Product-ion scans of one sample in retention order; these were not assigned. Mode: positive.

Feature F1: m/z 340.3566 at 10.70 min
n	m/z	Abund
1	340.3571	100
2	338.3367	10
3	322.2435	7
4	321.3152	6
5	300.7208	6
6	264.1565	8
7	200.1861	7
8	175.9551	7
9	139.1301	7

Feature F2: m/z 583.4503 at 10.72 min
n	m/z	Abund
1	583.4528	100
2	581.4963	11
3	580.6258	12
4	580.4663	12
5	574.8759	10
6	522.5975	9
7	346.7188	10
8	329.1723	13
9	311.9342	18
10	282.3113	9
11	281.1821	10
12	271.2325	9
13	254.1347	9
14	228.9604	9
15	226.9505	17
16	201.0769	9
17	166.9226	10
18	164.9183	13

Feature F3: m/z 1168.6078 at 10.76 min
n	m/z	Abund
1	1168.6150	13
2	1166.5939	12
3	1032.7057	10
4	908.4788	13
5	907.5026	11
6	905.4813	10
7	645.3834	22
8	644.3815	15
9	637.4007	10
10	566.9291	11
11	526.2844	11
12	524.2821	11
13	523.5168	10
14	359.2415	10
15	286.0975	30
16	285.1054	15
17	284.1007	100
18	247.2459	9

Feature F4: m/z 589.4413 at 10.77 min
n	m/z	Abund
1	589.4405	100
2	587.4714	8
3	587.4117	7
4	586.9046	7
5	586.4924	9
6	567.6881	7
7	511.2817	13
8	388.8534	9
9	334.2365	6
10	321.8864	6
11	313.2759	7
12	264.2859	7
13	243.1211	9
14	226.9441	9
15	176.1136	6
16	173.0682	6
17	164.9207	29
18	142.9380	11

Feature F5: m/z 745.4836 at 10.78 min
n	m/z	Abund
1	745.4874	100
2	743.4825	12
3	741.5137	8
4	736.0131	10
5	709.3732	11
6	519.2770	10
7	517.2781	9
8	492.3013	7
9	479.2728	8
10	470.2839	12
11	469.2766	19
12	439.3520	8
13	414.2639	8
14	243.0839	9
15	226.9533	16
16	203.0660	8
17	145.0972	8
18	130.0636	8

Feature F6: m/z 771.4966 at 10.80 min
n	m/z	Abund
1	771.5013	100
2	769.5175	10
3	768.5309	7
4	767.5143	7
5	634.8680	9
6	589.4799	7
7	566.8930	8
8	519.2917	8
9	498.9097	15
10	494.2679	9
11	493.2769	10
12	430.9117	24
13	380.2974	7
14	362.9300	11
15	294.9367	7
16	288.8297	6
17	226.9505	36
18	150.1366	7

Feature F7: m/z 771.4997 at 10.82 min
n	m/z	Abund
1	771.5004	100
2	769.4821	8
3	768.5305	5
4	702.8572	3
5	617.5388	4
6	589.4802	4
7	566.8876	9
8	521.2981	5
9	519.2901	7
10	500.8968	3
11	498.8973	13
12	494.2801	4
13	493.2749	5
14	491.2514	14
15	430.9128	11
16	362.9270	5
17	226.9506	19
18	158.9644	5

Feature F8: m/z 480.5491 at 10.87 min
n	m/z	Abund
1	480.5497	100
2	478.7574	5
3	478.2705	5
4	477.1003	4
5	464.5204	7
6	441.3142	8
7	441.2831	6
8	378.3973	5
9	352.2290	4
10	312.3449	4
11	311.1465	6
12	288.9273	5
13	284.2943	4
14	273.1105	5
15	262.9445	4
16	242.2813	6
17	168.1004	4
18	99.0441	4

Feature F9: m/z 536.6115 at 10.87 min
n	m/z	Abund
1	536.6111	100
2	534.6040	11
3	534.4424	18
4	533.8545	10
5	533.3702	11
6	528.8949	13
7	500.4286	8
8	478.5357	8
9	466.2077	8
10	447.8148	10
11	438.5091	9
12	331.9403	9
13	284.3296	13
14	284.2943	9
15	264.9331	8
16	200.8626	9
17	142.9355	13
18	133.0861	9

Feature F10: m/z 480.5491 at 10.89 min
n	m/z	Abund
1	480.5473	100
2	478.7454	5
3	478.4972	4
4	477.3811	5
5	441.2946	11
6	439.3017	5
7	433.7875	5
8	411.1180	4
9	409.3402	5
10	352.2179	4
11	315.1549	5
12	256.9568	5
13	256.3018	4
14	241.2706	5
15	226.9471	4
16	206.0349	4
17	162.9410	5
18	158.9590	6

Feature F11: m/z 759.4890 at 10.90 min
n	m/z	Abund
1	759.4916	30
2	757.5505	7
3	757.4969	7
4	756.5526	7
5	756.4734	10
6	755.5390	13
7	696.3873	6
8	691.4379	6
9	593.4438	6
10	523.6035	6
11	522.6017	9
12	508.5760	8
13	382.2606	17
14	381.2644	38
15	380.2627	100
16	352.8010	6
17	260.1026	6
18	226.9490	15

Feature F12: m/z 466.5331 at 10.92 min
n	m/z	Abund
1	466.5335	100
2	464.2337	4
3	455.8113	5
4	452.4436	4
5	450.7856	6
6	447.3986	4
7	380.2625	4
8	350.8078	4
9	338.2878	5
10	294.9402	5
11	242.2888	3
12	239.1454	4
13	226.9534	4
14	214.2562	6
15	172.1086	4

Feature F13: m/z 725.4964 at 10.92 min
n	m/z	Abund
1	725.4916	100
2	723.4916	14
3	686.4424	15
4	685.4276	19
5	644.4860	10
6	589.3447	9
7	577.3223	8
8	556.3264	8
9	447.3186	9
10	398.7031	8
11	332.3217	11
12	314.3183	9
13	271.9051	9
14	242.9276	9
15	227.1451	9
16	225.1368	11
17	220.0620	8
18	164.9175	8

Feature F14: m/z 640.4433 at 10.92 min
n	m/z	Abund
1	640.4451	100
2	638.4984	44
3	637.4267	29
4	625.2194	14
5	624.5228	13
6	621.8795	13
7	600.4322	12
8	571.4468	18
9	570.4493	14
10	560.0742	12
11	509.4638	15
12	357.2062	15
13	350.8190	14
14	316.1878	19
15	260.2120	13
16	207.0992	12
17	185.1301	13
18	158.9642	11

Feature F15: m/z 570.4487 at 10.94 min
n	m/z	Abund
1	570.4495	100
2	568.4195	4
3	567.8779	3
4	567.6185	4
5	561.8467	3
6	526.2962	4
7	478.3365	3
8	441.3025	3
9	437.1521	3
10	370.2957	3
11	362.9288	5
12	297.2759	3
13	294.9381	2
14	231.1613	3
15	226.9520	10
16	158.9599	4
17	142.9394	4
18	138.0126	3

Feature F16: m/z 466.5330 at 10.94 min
n	m/z	Abund
1	466.5330	100
2	452.4055	4
3	312.8134	3
4	305.9797	4
5	295.9425	4
6	270.3222	7
7	257.8799	3
8	242.2766	7
9	226.9532	6
10	214.2198	5
11	161.1144	5

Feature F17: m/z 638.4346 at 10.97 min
n	m/z	Abund
1	638.4292	10
2	636.7194	12
3	636.4196	63
4	593.4335	18
5	592.4297	18
6	573.4518	13
7	572.4568	17
8	571.4478	44
9	570.4473	100
10	438.2278	11
11	430.9049	13
12	362.9250	16
13	294.9640	10
14	228.1480	8
15	226.9495	18
16	187.1421	10
17	158.9634	12
18	145.0876	11

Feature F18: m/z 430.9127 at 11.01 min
n	m/z	Abund
1	429.3297	11
2	428.8113	4
3	428.7371	4
4	428.4179	4
5	428.2880	4
6	428.2386	7
7	423.3017	6
8	394.2290	5
9	392.3817	5
10	370.1542	4
11	362.9257	5
12	320.8537	6
13	294.9393	8
14	268.9627	6
15	227.9597	8
16	226.9511	100
17	184.8973	5
18	158.9640	20

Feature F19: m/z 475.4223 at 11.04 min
n	m/z	Abund
1	475.4240	100
2	473.4919	6
3	473.3928	5
4	473.2989	7
5	473.0978	11
6	472.4831	7
7	472.3395	10
8	415.3788	7
9	369.8248	8
10	282.1510	8
11	238.9484	7
12	200.9492	6
13	184.8909	10
14	172.1079	9
15	160.1030	8

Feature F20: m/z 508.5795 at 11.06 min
n	m/z	Abund
1	508.5813	100
2	506.5580	3
3	506.3521	2
4	505.3809	2
5	489.8447	1
6	471.8120	2
7	467.2275	2
8	451.2251	1
9	412.3905	2
10	326.3691	1
11	308.1910	2
12	306.9100	2
13	264.1793	1
14	258.1676	2
15	257.3074	2
16	256.2978	3
17	228.2353	1
18	226.9538	2

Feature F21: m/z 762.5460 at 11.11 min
n	m/z	Abund
1	762.5451	100
2	760.5225	10
3	759.6199	9
4	759.5623	15
5	759.5134	10
6	664.3576	7
7	596.0165	8
8	593.2777	8
9	523.5906	17
10	522.5925	27
11	488.8687	7
12	410.2267	8
13	381.2518	8
14	380.2596	16
15	348.2809	7
16	310.8906	8
17	285.8235	7
18	256.1949	9

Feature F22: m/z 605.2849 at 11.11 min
n	m/z	Abund
1	603.4777	9
2	603.4369	28
3	603.4230	20
4	602.8505	7
5	602.5215	8
6	602.4397	10
7	526.3032	10
8	525.3040	8
9	347.2417	7
10	294.9468	8
11	210.9229	14
12	174.1250	8
13	166.9200	10
14	164.9211	100
15	142.9396	21
16	106.9941	8
17	70.0848	10
18	55.0843	9

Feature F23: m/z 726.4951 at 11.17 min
n	m/z	Abund
1	726.5021	88
2	724.4915	32
3	724.4179	17
4	723.5910	22
5	723.4652	17
6	709.4907	17
7	686.4399	100
8	685.4349	65
9	675.5735	18
10	656.3794	18
11	637.2609	17
12	591.4825	18
13	524.8107	16
14	501.3306	24
15	458.2879	18
16	350.2139	19
17	263.2033	19
18	252.8755	16

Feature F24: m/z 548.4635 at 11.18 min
n	m/z	Abund
1	548.4637	100
2	546.4335	10
3	546.3791	4
4	545.3862	5
5	527.9758	4
6	518.9912	5
7	511.2740	4
8	353.2349	4
9	305.1376	4
10	298.3474	4
11	286.1871	4
12	284.3080	4
13	273.2490	4
14	226.9495	4
15	213.1664	4
16	207.2104	4
17	165.1691	4
18	158.9641	6

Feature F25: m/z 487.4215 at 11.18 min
n	m/z	Abund
1	487.4225	100
2	485.7826	5
3	485.4069	4
4	485.3417	11
5	445.7706	9
6	443.3450	5
7	440.8174	6
8	430.9155	5
9	398.2539	5
10	350.2710	6
11	332.2091	9
12	301.6742	6
13	300.1585	7
14	231.1441	7
15	226.9741	8
16	226.9505	6
17	221.0609	5
18	205.1531	5

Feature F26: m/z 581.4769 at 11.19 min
n	m/z	Abund
1	581.4727	17
2	579.4568	15
3	579.4081	11
4	579.3399	12
5	542.2668	10
6	539.3112	23
7	538.2982	9
8	537.2952	20
9	514.3088	10
10	352.2480	13
11	251.2777	9
12	226.9494	9
13	164.9236	9
14	158.9629	13
15	142.9376	100
16	140.1085	10
17	118.1210	9
18	115.0714	9

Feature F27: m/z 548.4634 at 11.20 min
n	m/z	Abund
1	548.4654	100
2	546.5042	11
3	546.3645	22
4	546.0091	8
5	545.3642	8
6	527.9714	6
7	450.9545	9
8	379.9481	7
9	352.2743	7
10	352.2257	12
11	320.8766	7
12	319.9717	8
13	310.2979	6
14	243.2099	10
15	188.9846	8
16	151.1186	6
17	142.9389	8
18	134.1193	7

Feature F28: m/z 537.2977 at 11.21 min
n	m/z	Abund
1	518.5562	7
2	496.4435	6
3	460.1686	7
4	453.7883	10
5	449.2106	6
6	439.5108	7
7	371.1694	8
8	336.8104	6
9	310.3435	6
10	296.2507	6
11	284.3282	6
12	270.3201	9
13	268.2873	6
14	266.2796	8
15	241.1409	6
16	184.8891	7
17	142.9385	100
18	105.0697	7

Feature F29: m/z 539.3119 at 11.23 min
n	m/z	Abund
1	539.3080	12
2	537.6149	24
3	537.5127	6
4	537.3979	9
5	537.2930	15
6	536.6104	30
7	536.4566	8
8	535.9956	6
9	531.3976	6
10	504.7484	5
11	441.2924	15
12	352.2254	6
13	336.9272	9
14	284.2979	5
15	263.1223	6
16	254.2851	5
17	216.9227	6
18	142.9376	100

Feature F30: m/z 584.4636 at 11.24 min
n	m/z	Abund
1	584.4612	100
2	582.6248	6
3	582.3685	6
4	581.2740	6
5	541.3188	11
6	540.3204	11
7	420.3014	6
8	395.7357	6
9	379.9208	6
10	368.0737	9
11	358.3067	6
12	311.9338	6
13	275.1275	7
14	242.9243	6
15	236.1292	6
16	188.0881	6
17	144.9330	10
18	142.9388	10

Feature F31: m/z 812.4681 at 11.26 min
n	m/z	Abund
1	812.4651	100
2	747.5030	57
3	737.5752	14
4	697.5201	18
5	693.5095	14
6	692.5234	17
7	680.5255	16
8	679.5211	28
9	678.5247	20
10	675.2853	14
11	658.5363	15
12	657.5455	26
13	656.5470	56
14	494.5602	16
15	368.8891	25
16	232.9062	42
17	226.9514	18
18	164.9226	37

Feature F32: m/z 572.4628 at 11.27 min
n	m/z	Abund
1	572.4616	100
2	570.4465	8
3	570.3873	5
4	570.3394	3
5	569.8506	4
6	569.3688	4
7	569.3082	3
8	557.5563	4
9	552.4986	4
10	544.8882	4
11	535.4930	3
12	524.3687	3
13	509.3418	3
14	365.4053	3
15	352.2365	3
16	259.0201	3
17	255.2113	3
18	173.1623	4

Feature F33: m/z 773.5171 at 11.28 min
n	m/z	Abund
1	773.5161	100
2	771.5538	10
3	771.4868	7
4	770.5396	8
5	769.5193	6
6	521.3094	6
7	499.9080	6
8	498.8919	8
9	494.2738	12
10	493.2740	28
11	492.1771	6
12	430.9093	7
13	386.2704	7
14	362.9321	11
15	226.9495	15
16	164.9204	11
17	158.9631	9
18	153.1240	6

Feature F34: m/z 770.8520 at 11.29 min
n	m/z	Abund
1	635.8738	31
2	634.8642	21
3	522.3084	21
4	521.3066	40
5	494.2811	68
6	493.2766	100
7	485.2930	22
8	431.9156	22
9	430.9118	67
10	362.9297	33
11	352.2230	39
12	314.2826	21
13	235.2032	23
14	226.9487	50
15	164.9214	45
16	127.0396	19
17	126.0858	21
18	105.0757	21

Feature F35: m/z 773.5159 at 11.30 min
n	m/z	Abund
1	773.5159	100
2	771.5383	3
3	771.4832	6
4	770.5331	2
5	523.3136	2
6	521.3035	10
7	498.9005	3
8	495.2809	4
9	494.2763	6
10	493.2780	13
11	471.3013	2
12	430.9103	5
13	386.2581	2
14	362.9241	4
15	309.2355	2
16	243.0843	3
17	226.9498	8
18	128.0601	2

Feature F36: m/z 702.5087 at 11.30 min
n	m/z	Abund
1	702.5110	100
2	430.9137	7
3	426.2114	10
4	425.2153	17
5	424.2132	98
6	362.9217	7
7	360.2481	16
8	359.2383	5
9	358.2335	8
10	344.2185	10
11	331.2052	6
12	330.1982	11
13	298.1458	5
14	236.1706	5
15	235.1962	5
16	235.1675	21
17	226.9494	13
18	148.0789	8

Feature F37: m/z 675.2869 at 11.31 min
n	m/z	Abund
1	675.2812	21
2	673.2595	11
3	671.5200	14
4	635.5527	11
5	404.9305	10
6	395.1378	11
7	366.3456	12
8	286.2340	10
9	283.8549	10
10	234.9033	19
11	233.9147	10
12	232.9079	100
13	207.0588	10
14	166.9180	11
15	164.9206	81
16	146.1176	32
17	142.9397	20
18	95.9626	12

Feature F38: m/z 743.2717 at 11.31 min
n	m/z	Abund
1	743.2720	34
2	741.5765	64
3	740.5399	39
4	739.5870	54
5	675.2866	60
6	607.3001	34
7	502.4879	31
8	405.2549	29
9	392.4008	34
10	351.2287	29
11	300.8939	61
12	253.1392	30
13	237.1210	30
14	232.9077	100
15	164.9233	95
16	154.0440	35
17	129.0508	29
18	127.0441	29

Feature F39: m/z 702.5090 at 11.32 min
n	m/z	Abund
1	702.5089	100
2	570.4482	5
3	569.4491	5
4	566.8847	3
5	498.9036	6
6	430.9154	9
7	426.2161	5
8	425.2155	12
9	424.2122	58
10	360.2490	8
11	358.2362	3
12	330.2022	12
13	298.1445	3
14	236.1665	3
15	235.1686	11
16	226.9507	12
17	174.0892	3
18	158.9606	3

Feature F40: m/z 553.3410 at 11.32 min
n	m/z	Abund
1	551.4773	10
2	551.3603	11
3	550.6201	10
4	550.4755	23
5	549.8245	9
6	499.2827	20
7	498.3920	9
8	498.2789	37
9	497.3411	12
10	497.2752	100
11	457.4016	8
12	447.2720	12
13	445.2832	8
14	441.2053	15
15	430.9195	8
16	322.8654	10
17	158.9105	9
18	137.9354	10

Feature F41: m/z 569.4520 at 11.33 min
n	m/z	Abund
1	569.4514	100
2	567.4091	9
3	566.6151	18
4	556.4810	8
5	537.3419	9
6	536.2352	8
7	534.1080	8
8	533.3171	14
9	532.8989	11
10	430.9231	14
11	396.2664	8
12	363.9308	9
13	362.9227	20
14	283.1949	8
15	229.1381	9
16	158.9634	8
17	142.9355	8
18	117.1366	9

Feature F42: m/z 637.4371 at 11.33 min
n	m/z	Abund
1	635.9057	9
2	635.4338	15
3	635.3972	19
4	634.4127	15
5	633.5576	8
6	597.2751	9
7	572.4647	18
8	571.4559	15
9	570.4579	35
10	569.4506	100
11	559.3440	10
12	430.9147	12
13	369.2277	9
14	362.9231	15
15	336.1895	8
16	244.1543	11
17	181.0446	8
18	130.0658	8

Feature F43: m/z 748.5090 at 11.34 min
n	m/z	Abund
1	748.5045	100
2	746.5870	17
3	746.5359	17
4	746.4861	17
5	746.0315	17
6	745.5691	35
7	745.5001	32
8	744.5020	34
9	712.3678	15
10	711.3803	38
11	710.3698	43
12	709.3834	72
13	666.4882	14
14	569.4390	21
15	494.5663	35
16	492.2384	13
17	352.2267	19
18	310.2137	13

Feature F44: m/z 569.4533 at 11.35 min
n	m/z	Abund
1	569.4525	100
2	567.5833	8
3	567.1382	6
4	548.8591	10
5	540.6276	8
6	529.4772	7
7	431.9285	9
8	430.9282	12
9	378.3437	7
10	362.9220	11
11	352.2444	7
12	341.2411	7
13	322.2401	6
14	298.2960	6
15	294.9397	10
16	226.9516	27
17	158.9638	10
18	95.0893	7

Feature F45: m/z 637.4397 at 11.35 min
n	m/z	Abund
1	635.4957	12
2	635.4211	28
3	634.4156	16
4	633.4270	10
5	621.6760	9
6	574.4873	9
7	570.4515	27
8	569.4536	100
9	476.2754	10
10	431.9533	11
11	430.9051	10
12	399.3312	8
13	362.9303	20
14	357.2339	9
15	295.2034	10
16	294.9414	9
17	226.9515	10
18	102.8758	13

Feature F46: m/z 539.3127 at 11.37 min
n	m/z	Abund
1	539.3135	16
2	537.6124	30
3	537.4968	7
4	537.4200	8
5	537.3574	10
6	537.2885	8
7	536.6067	48
8	520.3160	6
9	504.3011	9
10	441.2922	6
11	438.5031	12
12	434.2686	6
13	310.1997	6
14	306.2198	6
15	243.1301	8
16	200.9568	8
17	143.9391	7
18	142.9388	100

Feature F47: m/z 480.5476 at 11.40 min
n	m/z	Abund
1	480.5482	100
2	478.3100	6
3	477.8052	7
4	460.3562	7
5	457.2739	7
6	449.8771	6
7	442.2944	4
8	395.2369	8
9	367.2416	7
10	352.2292	6
11	270.3253	6
12	254.2743	8
13	243.2905	6
14	242.2809	4
15	242.1463	6
16	215.1236	9

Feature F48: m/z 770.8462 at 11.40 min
n	m/z	Abund
1	769.2476	49
2	768.5643	86
3	767.5909	64
4	634.4112	56
5	516.2514	52
6	515.2537	59
7	498.8979	77
8	497.3075	79
9	495.2846	65
10	493.2806	99
11	491.8683	45
12	430.9129	100
13	407.2047	58
14	332.8278	52
15	307.2236	52
16	239.2375	48
17	226.9503	93
18	210.9318	49

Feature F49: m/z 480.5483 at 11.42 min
n	m/z	Abund
1	480.5501	100
2	479.0416	9
3	478.8368	6
4	478.5084	7
5	478.2969	8
6	459.7969	6
7	445.7788	7
8	441.2979	11
9	282.1808	6
10	252.2692	7
11	228.2712	7
12	226.9500	7
13	136.1158	6
14	100.0749	6

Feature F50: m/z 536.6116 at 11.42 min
n	m/z	Abund
1	536.6102	48
2	533.8481	8
3	533.8176	9
4	531.3653	8
5	439.5086	8
6	352.2344	11
7	341.3622	8
8	320.2955	8
9	284.3256	11
10	284.2965	13
11	266.2892	11
12	262.2498	8
13	245.1910	8
14	235.1759	9
15	226.9530	19
16	142.9381	100
17	119.0855	8
18	108.0817	10

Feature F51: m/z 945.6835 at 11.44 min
n	m/z	Abund
1	945.6844	100
2	943.9883	12
3	942.6942	9
4	927.0949	7
5	675.3087	7
6	629.4860	8
7	570.8646	9
8	505.3788	7
9	504.8650	11
10	495.5757	7
11	490.9637	7
12	482.3186	9
13	368.8852	8
14	339.2216	7
15	300.8980	17
16	293.9699	7
17	232.9061	15
18	226.9534	9

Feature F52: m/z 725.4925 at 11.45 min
n	m/z	Abund
1	725.4943	100
2	723.5591	15
3	723.4896	18
4	722.5468	25
5	722.4005	9
6	707.4767	7
7	694.5081	8
8	686.4373	19
9	685.4311	26
10	682.5328	14
11	602.4817	8
12	592.8091	7
13	590.3979	9
14	581.4753	8
15	572.4624	9
16	466.2596	7
17	315.9114	10
18	144.9317	8

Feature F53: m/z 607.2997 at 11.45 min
n	m/z	Abund
1	607.2985	7
2	605.4366	9
3	605.2891	7
4	604.3983	12
5	577.3312	9
6	570.3464	9
7	511.5814	7
8	416.2672	7
9	352.2280	8
10	326.7141	10
11	313.3589	7
12	282.3163	12
13	264.2728	7
14	212.9177	7
15	210.9268	22
16	166.9169	9
17	164.9198	100
18	142.9373	24

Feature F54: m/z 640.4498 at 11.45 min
n	m/z	Abund
1	637.5242	11
2	637.4072	16
3	623.4780	9
4	594.4436	16
5	574.4703	31
6	573.4660	74
7	572.4629	100
8	570.4496	10
9	570.3687	11
10	570.2798	10
11	519.5578	11
12	443.2484	9
13	384.0791	10
14	362.2847	10
15	352.2180	9
16	334.2399	11
17	310.2065	10
18	166.9130	9

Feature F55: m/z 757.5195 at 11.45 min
n	m/z	Abund
1	757.5187	100
2	755.5379	25
3	712.3819	12
4	626.4585	9
5	550.4872	10
6	418.3041	10
7	407.1645	10
8	380.2697	16
9	307.1642	9
10	293.2298	9
11	281.0518	11
12	280.1883	9
13	275.2429	10
14	249.1367	9
15	242.9397	11
16	226.9486	12
17	204.1024	9
18	159.9744	12

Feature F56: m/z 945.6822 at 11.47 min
n	m/z	Abund
1	945.6851	100
2	944.0005	5
3	943.7090	7
4	943.6375	5
5	943.5609	5
6	942.6918	6
7	942.6097	5
8	941.7270	5
9	747.4973	5
10	675.2932	6
11	572.4676	7
12	522.5903	5
13	504.8567	10
14	438.5029	5
15	300.8913	5
16	232.9082	11
17	226.9519	8
18	150.0584	6

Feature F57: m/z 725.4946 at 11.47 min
n	m/z	Abund
1	725.4958	100
2	723.9883	6
3	723.5537	14
4	723.4579	8
5	722.5497	13
6	722.4449	7
7	721.5995	6
8	721.4504	7
9	709.5096	6
10	708.4874	7
11	687.4380	9
12	686.4431	15
13	685.4272	24
14	656.3989	6
15	467.2572	5
16	373.2811	6
17	212.0490	7
18	102.1261	6

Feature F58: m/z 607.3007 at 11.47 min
n	m/z	Abund
1	607.3088	17
2	605.5088	6
3	605.4243	6
4	604.4035	5
5	590.4462	6
6	573.5260	6
7	540.3336	6
8	508.5427	6
9	365.1812	8
10	353.2946	7
11	352.2384	6
12	254.2869	5
13	210.9237	14
14	166.9156	12
15	164.9198	100
16	163.1468	5
17	142.9379	21
18	106.9796	6

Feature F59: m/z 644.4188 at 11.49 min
n	m/z	Abund
1	644.4191	100
2	642.8596	4
3	642.6042	6
4	642.4122	6
5	641.5033	5
6	641.4492	4
7	589.3878	5
8	581.8740	4
9	577.3957	5
10	575.5022	4
11	574.4773	5
12	573.4691	8
13	572.4755	6
14	391.3293	5
15	352.2297	5
16	345.2343	4
17	210.9231	5
18	173.1755	4

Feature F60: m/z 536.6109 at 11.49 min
n	m/z	Abund
1	536.6119	100
2	534.5882	13
3	532.2237	10
4	506.3728	8
5	471.7999	8
6	463.2776	9
7	424.2686	9
8	371.2383	8
9	284.3303	16
10	284.2945	8
11	270.3155	9
12	250.2533	10
13	242.1401	8
14	234.2154	9
15	143.9438	10
16	142.9390	54
17	130.1339	10
18	121.1118	9

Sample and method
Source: Cyanobacteria
MS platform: maXis
Preparation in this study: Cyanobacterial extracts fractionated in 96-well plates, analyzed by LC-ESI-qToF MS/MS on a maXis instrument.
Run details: method: LC-ESI-qToF MS/MS, maXis
Study: Cyanobacteria
Repository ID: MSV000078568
